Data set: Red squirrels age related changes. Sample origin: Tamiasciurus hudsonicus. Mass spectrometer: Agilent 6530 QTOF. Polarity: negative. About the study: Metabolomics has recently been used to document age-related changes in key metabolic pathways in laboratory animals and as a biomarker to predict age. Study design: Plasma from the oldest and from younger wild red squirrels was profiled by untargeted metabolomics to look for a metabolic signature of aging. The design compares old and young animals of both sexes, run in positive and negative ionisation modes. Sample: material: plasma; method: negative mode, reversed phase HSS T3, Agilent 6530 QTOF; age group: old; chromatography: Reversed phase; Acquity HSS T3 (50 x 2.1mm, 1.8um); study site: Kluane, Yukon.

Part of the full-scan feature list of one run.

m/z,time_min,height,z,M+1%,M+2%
353.233,11.91,1.4e3,-,-,-
413.145,11.94,1.5e3,-,-,-
229.108,11.95,2.6e3,-,-,-
242.947,11.99,1.4e3,-,-,-
245.140,12.00,3.3e3,-,-,-
273.170,12.01,3.4e3,1,18,-
443.191,12.01,2.7e3,1,28,-
359.130,12.04,8.3e3,1,18,-
243.124,12.06,4.2e3,1,16,-
199.097,12.06,2.0e3,-,-,-
242.945,12.06,1.6e3,-,-,-
457.112,12.08,1.7e3,1,35,-
373.152,12.08,1.5e3,-,-,-
347.151,12.11,4.8e3,1,21,-
967.004,12.13,1.8e3,-,-,-
349.200,12.16,1.4e3,-,-,-
183.102,12.20,2.1e3,-,-,-
207.051,12.21,1.4e3,-,-,-
723.402,12.23,2.5e3,1,42,-
215.869,12.23,1.6e3,-,-,-
511.255,12.24,1.9e3,-,-,-
219.847,12.25,1.7e3,-,-,-
427.162,12.27,5.8e3,1,23,-
595.236,12.28,2.0e3,1,33,-
225.111,12.31,5.8e3,-,-,-
190.928,12.31,1.8e3,-,-,-
164.927,12.32,2.1e3,-,-,-
221.079,12.34,1.5e3,-,-,-
509.239,12.41,3.3e3,1,33,-
511.254,12.41,2.3e3,-,-,-
525.234,12.41,4.0e3,-,-,-
341.125,12.43,5.2e3,1,22,-
214.145,12.44,3.3e3,-,-,-
413.181,12.45,3.5e3,-,-,-
336.150,12.45,1.9e3,-,-,-
171.102,12.46,4.4e3,1,11,-
529.263,12.46,1.5e3,1,29,-
527.249,12.47,1.0e4,1,27,-
336.147,12.48,2.0e3,-,-,-
513.270,12.52,2.4e3,1,31,-
241.108,12.56,2.7e3,-,-,-
417.196,12.56,2.1e3,-,-,-
203.129,12.57,2.9e3,-,-,-
427.163,12.61,4.3e3,1,23,-
413.145,12.62,3.6e3,1,24,-
171.102,12.63,4.1e3,-,-,-
349.201,12.63,1.9e3,1,29,-
509.238,12.64,2.3e3,1,34,-
767.429,12.64,2.1e3,1,44,-
201.112,12.67,1.6e3,-,-,-
513.269,12.68,2.9e3,1,27,-
541.264,12.68,1.9e3,1,43,-
669.347,12.69,1.6e3,1,28,-
207.930,12.69,1.5e3,-,-,-
525.234,12.71,3.6e3,1,35,-
505.174,12.72,1.4e3,-,-,-
527.250,12.77,3.9e3,1,32,-
359.173,12.79,2.2e3,-,-,-
333.090,12.81,5.7e3,1,20,33
297.114,12.81,4.3e3,1,15,-
423.201,12.81,1.9e3,-,-,-
413.168,12.82,1.8e3,-,-,-
579.242,12.86,1.9e3,1,40,-
229.144,12.88,3.0e3,1,15,-
130.950,12.88,1.5e3,-,-,-
525.236,12.91,3.2e3,-,-,-
509.239,12.94,3.9e3,1,31,-
385.169,12.96,2.8e3,1,23,-
173.118,13.00,4.2e3,-,-,-
171.103,13.00,2.0e3,-,-,-
273.171,13.00,1.7e3,-,-,-
811.457,13.01,1.7e3,1,41,-
179.061,13.03,1.5e3,-,-,-
236.096,13.04,3.1e3,-,-,-
178.977,13.05,2.6e3,-,-,-
134.867,13.07,1.8e3,-,-,-
219.847,13.09,1.6e3,-,-,-
242.945,13.11,1.6e3,-,-,-
579.241,13.11,3.2e3,1,39,-
569.215,13.13,1.4e3,1,43,-
507.224,13.14,7.0e3,1,31,-
349.202,13.16,5.6e3,1,24,12
331.152,13.16,2.6e3,-,-,-
445.206,13.16,2.5e3,1,26,-
220.101,13.17,1.9e3,-,-,-
530.279,13.17,1.6e3,1,35,-
223.095,13.18,3.6e3,1,16,-
453.176,13.18,1.7e3,-,-,-
537.234,13.19,2.8e3,-,-,-
509.238,13.19,2.1e3,1,28,-
347.186,13.19,1.9e3,1,29,-
313.120,13.19,1.5e3,-,-,-
130.950,13.23,1.6e3,-,-,-
319.139,13.26,1.7e3,1,21,-
319.142,13.27,1.8e3,1,20,-
200.129,13.28,3.5e3,-,-,-
217.060,13.28,1.9e3,-,-,-
227.091,13.29,3.6e3,-,-,-
213.113,13.33,2.1e3,-,-,-
209.834,13.33,1.4e3,-,-,-
190.933,13.35,1.7e3,-,-,-
367.212,13.41,1.4e3,-,-,-
265.851,13.42,1.7e3,-,-,-
188.950,13.44,1.6e3,-,-,-
291.146,13.47,1.9e3,-,-,-
341.125,13.48,1.6e3,-,-,-
207.931,13.48,1.5e3,-,-,-
202.108,13.49,3.7e3,-,-,-
327.146,13.49,1.6e3,-,-,-
223.098,13.50,2.2e3,-,-,-
190.933,13.50,1.9e3,-,-,-
130.948,13.50,1.8e3,-,-,-
162.023,13.51,1.9e3,-,-,-
288.127,13.52,3.2e3,-,-,-
203.126,13.52,1.4e3,-,-,-
530.280,13.56,6.3e3,1,33,11
523.220,13.56,2.7e3,1,34,-
411.238,13.57,3.8e3,1,27,-
401.209,13.57,2.9e3,1,31,38
273.171,13.57,1.5e3,-,-,-
229.144,13.59,5.1e3,1,14,-
395.163,13.59,4.7e3,1,20,35
405.192,13.59,3.1e3,1,24,-
313.120,13.59,2.8e3,-,-,-
347.185,13.62,1.8e3,1,30,-
341.125,13.64,5.0e3,1,19,-
259.119,13.64,2.4e3,1,21,-
507.210,13.66,1.5e3,-,-,-
169.086,13.67,3.2e3,-,-,-
471.225,13.67,1.4e3,-,-,-
199.134,13.68,1.9e3,1,20,-
359.171,13.71,5.5e3,1,23,-
207.050,13.71,1.5e3,-,-,-
309.902,13.72,2.4e3,-,-,-
311.900,13.72,2.2e3,1,17,34
163.076,13.72,1.8e3,-,-,-
149.060,13.72,2.8e3,-,-,-
217.048,13.72,2.6e3,-,-,-
511.254,13.73,2.7e3,1,44,-
279.017,13.73,1.5e3,-,-,-
185.118,13.75,9.0e3,1,12,-
351.217,13.76,5.5e3,-,-,-
349.201,13.76,3.5e3,1,23,-
187.133,13.77,2.4e3,-,-,-
304.066,13.77,1.7e3,-,-,-
327.145,13.78,8.9e3,1,20,-
130.949,13.78,1.9e3,-,-,-
525.244,13.80,2.2e3,1,30,28
387.202,13.81,8.9e3,1,22,-
419.227,13.83,2.1e3,-,-,-
343.141,13.83,1.7e3,-,-,-
188.111,13.87,6.1e3,1,12,7
291.154,13.87,1.6e3,-,-,-
493.244,13.87,8.5e3,1,31,27
303.145,13.87,6.2e3,1,17,-
290.143,13.89,4.0e3,-,-,-
215.869,13.89,2.0e3,-,-,-
219.846,13.89,1.9e3,-,-,-
221.843,13.89,1.5e3,-,-,-
259.816,13.90,1.6e3,-,-,-
385.186,13.91,7.6e3,1,23,-
341.126,13.91,1.7e3,1,27,-
134.869,13.93,1.7e3,-,-,-
207.050,13.95,1.6e3,-,-,-
242.945,13.95,1.5e3,-,-,-
269.140,13.96,1.5e3,-,-,-
134.866,13.97,2.1e3,-,-,-
511.255,13.99,3.3e3,1,28,-
513.270,14.02,9.1e3,1,33,9
525.270,14.02,2.5e3,1,40,-
424.197,14.03,3.1e3,1,25,-
263.070,14.03,2.0e3,-,-,-
225.112,14.04,1.5e3,-,-,-
209.834,14.06,1.6e3,-,-,-
303.145,14.07,8.3e3,-,-,-
281.140,14.07,2.2e3,-,-,-
229.144,14.07,1.9e3,-,-,-
273.181,14.08,3.1e3,1,19,-
351.216,14.10,1.5e3,1,24,-
385.183,14.11,3.1e3,1,23,-
687.288,14.11,2.1e3,1,33,-
561.232,14.12,2.3e3,1,50,-
134.868,14.12,1.8e3,-,-,-
427.199,14.15,4.0e3,1,23,-
431.228,14.15,1.9e3,-,-,-
417.190,14.15,1.8e3,-,-,-
347.187,14.15,1.6e3,-,-,-
248.961,14.15,1.5e3,-,-,-
157.087,14.16,5.4e3,1,14,-
377.182,14.19,2.0e3,1,26,-
491.229,14.19,1.8e3,-,-,-
290.143,14.20,3.8e3,-,-,-
523.221,14.20,2.0e3,-,-,-
269.839,14.20,1.5e3,-,-,-
231.159,14.22,1.5e3,-,-,-
183.102,14.29,1.8e3,-,-,-
427.164,14.30,1.4e3,1,24,-
667.334,14.31,4.5e3,1,40,14
213.113,14.33,8.3e3,1,12,-
199.133,14.33,3.4e3,1,16,-
228.160,14.35,4.9e3,1,17,-
343.140,14.36,6.3e3,1,20,-
689.303,14.37,2.6e3,1,44,18
252.074,14.38,3.9e3,-,-,-
509.240,14.38,3.4e3,1,29,-
351.217,14.39,3.0e3,1,24,-
365.195,14.40,1.8e3,-,-,-
427.199,14.42,2.5e3,-,-,-
209.834,14.42,1.6e3,-,-,-
207.930,14.43,1.5e3,-,-,-
493.244,14.47,2.0e3,1,31,-
327.145,14.47,1.5e3,1,22,-
173.118,14.47,4.2e3,-,-,-
514.284,14.48,4.3e3,-,-,-
363.201,14.48,2.1e3,1,25,-
515.286,14.49,4.1e3,1,28,10
263.072,14.51,1.5e3,-,-,-
288.620,14.51,1.5e3,2,37,-
387.202,14.52,1.6e3,-,-,-
267.848,14.56,1.4e3,-,-,-
639.338,14.58,1.8e3,1,43,-
377.197,14.58,1.7e3,-,-,-
347.187,14.59,2.7e3,1,27,-
527.250,14.62,2.7e3,1,36,14
229.144,14.63,2.4e3,-,-,-
288.619,14.63,1.7e3,-,-,-
432.241,14.64,1.6e3,-,-,-
221.082,14.64,1.4e3,-,-,-
213.113,14.65,2.5e3,-,-,-
242.945,14.66,1.5e3,-,-,-
363.203,14.66,1.4e3,-,-,-
667.333,14.67,5.7e3,1,40,16
207.930,14.67,1.5e3,-,-,-
429.212,14.67,4.7e3,1,29,-
331.191,14.67,4.1e3,1,24,-
321.079,14.67,1.8e3,-,-,-
239.129,14.70,2.4e3,-,-,-
130.949,14.72,2.1e3,-,-,-
134.866,14.72,1.7e3,-,-,-
413.171,14.77,1.8e3,-,-,-
329.162,14.80,2.2e3,1,27,-
387.202,14.80,1.9e3,-,-,-
221.082,14.81,5.1e3,1,18,-
507.224,14.81,1.7e3,1,39,-
451.198,14.82,4.6e3,1,29,9
349.201,14.82,3.0e3,1,24,-
579.245,14.85,1.5e3,1,38,-
525.241,14.86,4.4e3,1,32,-
289.141,14.86,1.9e3,-,-,-
653.354,14.89,5.6e3,1,45,11
207.136,14.89,1.6e3,-,-,-
242.945,14.89,1.5e3,-,-,-
514.284,14.92,3.7e3,-,-,-
271.835,14.96,1.4e3,-,-,-
527.250,14.97,1.6e3,1,44,-
413.165,14.97,2.9e3,-,-,-
199.098,14.97,2.8e3,1,14,-
171.102,14.97,1.6e3,-,-,-
467.193,14.99,3.6e3,1,32,-
387.202,15.01,4.9e3,1,29,18
415.187,15.02,1.5e3,-,-,-
579.244,15.03,1.4e3,1,45,-
383.114,15.06,5.8e3,1,25,-
337.237,15.07,1.4e3,-,-,-
237.110,15.09,4.4e3,1,13,-
653.355,15.09,2.5e3,1,36,-
197.118,15.09,1.4e3,-,-,-
523.226,15.10,1.5e3,1,35,-
226.145,15.12,2.0e3,-,-,-
513.271,15.13,4.8e3,-,-,-
361.203,15.16,1.4e3,-,-,-
242.945,15.17,1.6e3,-,-,-
351.218,15.18,5.2e3,1,21,-
493.245,15.18,1.5e3,1,36,-
427.198,15.19,2.8e3,1,19,-
401.220,15.20,1.9e3,-,-,-
345.171,15.21,6.4e3,1,22,-
305.160,15.21,3.0e3,1,20,-
265.852,15.21,1.9e3,-,-,-
233.863,15.21,1.4e3,-,-,-
297.132,15.22,6.8e3,1,13,-
251.096,15.22,3.3e3,-,-,-
401.217,15.22,1.7e3,-,-,-
287.104,15.22,1.7e3,-,-,-
129.092,15.22,1.7e3,-,-,-
219.847,15.22,2.1e3,-,-,-
412.148,15.23,2.4e3,-,-,-
221.843,15.23,1.6e3,-,-,-
217.865,15.24,1.5e3,-,-,-
509.239,15.25,7.4e3,1,32,-
329.175,15.25,4.0e3,1,27,-
221.118,15.27,5.8e3,1,18,-
187.134,15.27,2.6e3,1,15,-
289.111,15.27,1.9e3,1,22,-
413.167,15.29,1.5e3,-,-,-
193.088,15.30,2.8e3,-,-,-
441.180,15.30,2.3e3,-,-,-
360.239,15.31,2.0e3,-,-,-
291.160,15.32,4.7e3,1,18,-
288.620,15.34,2.6e3,-,-,-
523.230,15.35,1.4e3,-,-,-
329.162,15.37,2.4e3,1,26,-
242.946,15.37,1.6e3,-,-,-
207.932,15.37,1.5e3,-,-,-
265.144,15.41,1.9e3,-,-,-
199.133,15.43,4.6e3,-,-,-
495.259,15.44,1.5e3,-,-,-
257.175,15.46,1.6e3,-,-,-
349.202,15.47,3.1e3,1,21,15
495.255,15.47,1.4e3,1,36,-
510.252,15.49,5.7e3,-,-,-
427.197,15.50,1.5e3,-,-,-
251.092,15.51,2.5e3,1,23,-
269.140,15.52,4.4e3,1,20,-
281.140,15.52,2.7e3,1,18,-
329.148,15.52,1.8e3,-,-,-
129.128,15.55,2.0e3,-,-,-
305.162,15.56,1.9e3,-,-,-
351.089,15.57,1.5e3,1,35,-
512.262,15.59,1.9e3,-,-,-
425.182,15.59,1.7e3,1,34,-
313.120,15.61,3.2e3,1,18,-
513.270,15.62,3.6e3,-,-,-
173.118,15.62,7.7e3,1,11,-
283.155,15.62,2.2e3,-,-,-
201.148,15.63,2.5e3,-,-,-
229.144,15.64,1.6e3,-,-,-
242.945,15.67,1.6e3,-,-,-
351.149,15.67,2.2e3,-,-,-
467.193,15.71,2.5e3,1,35,-
249.111,15.72,2.1e3,-,-,-
207.932,15.72,1.5e3,-,-,-
391.199,15.73,1.5e3,-,-,-
391.196,15.73,1.4e3,-,-,-
547.220,15.74,4.2e3,1,34,-
409.194,15.74,1.4e3,-,-,-
357.155,15.75,3.3e3,-,-,-
358.156,15.75,2.0e3,-,-,-
441.177,15.76,4.2e3,1,27,-
521.203,15.77,2.1e3,-,-,-
511.254,15.79,3.8e3,-,-,-
387.201,15.79,1.9e3,-,-,-
313.119,15.80,5.5e3,1,24,-
291.066,15.83,3.2e3,1,28,-
190.928,15.83,2.2e3,-,-,-
411.237,15.83,1.6e3,1,32,-
317.160,15.85,2.9e3,1,19,-
269.839,15.88,1.7e3,-,-,-
401.216,15.88,2.4e3,1,28,-
530.280,15.89,6.2e3,-,-,-
513.271,15.89,6.2e3,-,-,-
509.243,15.92,4.6e3,1,33,-
269.141,15.92,1.6e3,-,-,-
331.191,15.92,1.5e3,-,-,-
531.282,15.93,2.2e3,-,-,-
321.133,15.93,1.6e3,-,-,-
371.255,15.93,4.5e3,1,27,-
209.154,15.94,1.8e3,-,-,-
521.205,15.96,2.2e3,1,26,-
285.077,15.97,2.4e3,1,26,-
309.071,15.98,2.3e3,-,-,-
429.208,15.98,1.4e3,-,-,-
349.200,15.99,1.5e3,-,-,-
495.260,16.00,5.9e3,1,29,-
310.163,16.00,2.0e3,-,-,-
278.152,16.00,1.5e3,-,-,-
226.145,16.02,1.7e3,-,-,-
331.156,16.03,4.4e3,1,23,-
511.255,16.03,4.1e3,-,-,-
253.108,16.05,5.0e3,-,-,-
263.071,16.05,2.6e3,1,27,-
243.075,16.05,2.2e3,-,-,-
329.162,16.06,2.1e3,-,-,-
243.077,16.06,1.9e3,-,-,-
227.130,16.06,1.4e3,-,-,-
497.275,16.07,4.3e3,1,27,12
507.231,16.08,1.6e3,-,-,-
242.945,16.11,1.9e3,-,-,-
397.151,16.13,4.6e3,1,23,-
413.216,16.13,1.6e3,-,-,-
401.217,16.14,2.3e3,1,28,-
545.203,16.16,6.4e3,1,34,-
257.175,16.18,6.0e3,1,15,-
161.045,16.18,1.5e3,-,-,-
514.281,16.19,3.0e3,1,29,-
533.237,16.19,2.2e3,1,41,-
288.619,16.23,2.9e3,-,-,-
248.961,16.27,1.4e3,-,-,-
371.254,16.28,2.3e3,-,-,-
401.218,16.28,3.9e3,1,22,-
345.226,16.28,2.7e3,-,-,-
272.186,16.29,3.6e3,-,-,-
294.184,16.29,3.1e3,-,-,-
296.182,16.29,1.4e3,-,-,-
304.212,16.31,2.0e3,1,25,-
358.155,16.34,2.0e3,-,-,-
365.197,16.34,1.6e3,-,-,-
523.254,16.34,1.6e3,-,-,-
527.278,16.35,2.6e3,1,32,49
559.287,16.36,2.6e3,1,34,-
